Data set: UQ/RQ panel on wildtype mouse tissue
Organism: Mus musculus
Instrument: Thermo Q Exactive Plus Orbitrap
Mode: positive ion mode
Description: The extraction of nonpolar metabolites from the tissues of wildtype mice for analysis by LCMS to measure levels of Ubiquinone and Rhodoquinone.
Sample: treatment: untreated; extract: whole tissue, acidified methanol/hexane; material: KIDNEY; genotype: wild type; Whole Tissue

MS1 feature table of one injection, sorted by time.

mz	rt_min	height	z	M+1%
661.501	5.34	2.2e4	-	-
955.653	5.34	2.2e4	-	-
764.683	5.34	1.9e4	-	-
837.621	5.34	1.9e4	-	-
736.650	5.35	6.0e4	1	44
899.751	5.35	4.2e4	-	-
757.575	5.35	4.0e4	-	-
741.601	5.35	3.5e4	-	-
817.702	5.35	3.4e4	-	-
812.731	5.35	1.8e4	-	-
873.765	5.36	5.1e4	-	-
858.722	5.36	3.0e4	-	-
776.568	5.36	2.8e4	-	-
761.591	5.36	2.6e4	-	-
731.574	5.37	4.8e4	-	-
788.504	5.37	3.7e4	-	-
806.699	5.37	3.4e4	1	41
773.551	5.37	2.7e4	-	-
835.749	5.37	2.6e4	-	-
796.653	5.37	2.1e4	-	-
851.733	5.37	2.0e4	-	-
934.679	5.38	6.1e4	-	-
639.663	5.38	5.8e4	-	-
715.588	5.38	5.2e4	-	-
845.689	5.38	4.8e4	-	-
614.488	5.38	4.3e4	-	-
732.559	5.38	3.8e4	1	60
600.476	5.38	3.5e4	-	-
711.643	5.38	3.2e4	1	25
616.469	5.38	3.1e4	-	-
846.654	5.38	2.4e4	-	-
625.402	5.38	2.0e4	-	-
963.684	5.39	3.8e4	-	-
613.485	5.39	3.1e4	-	-
666.697	5.40	3.7e4	-	-
815.693	5.40	2.6e4	-	-
950.718	5.40	2.3e4	-	-
957.797	5.40	1.8e4	-	-
882.782	5.41	5.3e4	-	-
600.469	5.41	3.9e4	-	-
615.494	5.41	3.1e4	-	-
769.557	5.41	2.8e4	1	53
767.525	5.41	2.6e4	-	-
789.511	5.41	2.5e4	-	-
658.637	5.41	2.4e4	1	53
617.497	5.41	2.1e4	-	-
623.505	5.41	2.0e4	-	-
994.793	5.42	3.8e4	1	84
971.798	5.42	2.7e4	-	-
989.697	5.44	6.6e4	1	71
608.642	5.44	2.8e4	-	-
621.428	5.44	2.6e4	-	-
672.628	5.45	5.4e4	1	51
601.515	5.45	3.7e4	-	-
824.595	5.45	3.1e4	1	79
635.462	5.45	2.9e4	1	28
744.547	5.45	2.5e4	-	-
753.557	5.45	2.2e4	-	-
828.713	5.45	2.1e4	-	-
777.569	5.45	1.8e4	-	-
938.737	5.46	6.4e4	-	-
858.681	5.46	3.6e4	-	-
981.662	5.46	3.2e4	-	-
958.817	5.46	2.7e4	1	46
977.707	5.46	2.0e4	-	-
772.528	5.46	2.0e4	-	-
611.621	5.46	1.9e4	-	-
774.571	5.46	1.9e4	-	-
887.664	5.47	6.0e4	-	-
737.548	5.47	5.4e4	-	-
874.778	5.47	3.3e4	-	-
722.596	5.47	2.1e4	-	-
743.543	5.47	2.0e4	-	-
930.799	5.48	6.0e4	1	72
972.786	5.48	4.4e4	-	-
928.763	5.48	3.9e4	-	-
943.722	5.48	3.8e4	-	-
839.750	5.48	2.8e4	-	-
739.508	5.48	2.8e4	-	-
981.653	5.48	2.7e4	-	-
750.524	5.48	2.6e4	-	-
810.597	5.48	2.3e4	-	-
768.548	5.50	3.4e4	-	-
685.403	5.51	6.5e4	-	-
752.528	5.51	4.6e4	-	-
933.703	5.51	4.5e4	-	-
852.754	5.51	3.4e4	1	80
934.676	5.51	2.9e4	-	-
716.553	5.51	2.8e4	-	-
773.442	5.51	2.1e4	-	-
782.570	5.51	2.0e4	-	-
902.795	5.52	4.7e4	-	-
970.799	5.52	4.0e4	-	-
903.786	5.54	2.7e4	-	-
810.580	5.54	2.7e4	-	-
645.500	5.56	2.9e4	1	30
717.432	5.56	2.8e4	1	69
821.664	5.57	7.0e4	1	59
837.620	5.57	6.4e4	1	76
876.783	5.57	5.4e4	-	-
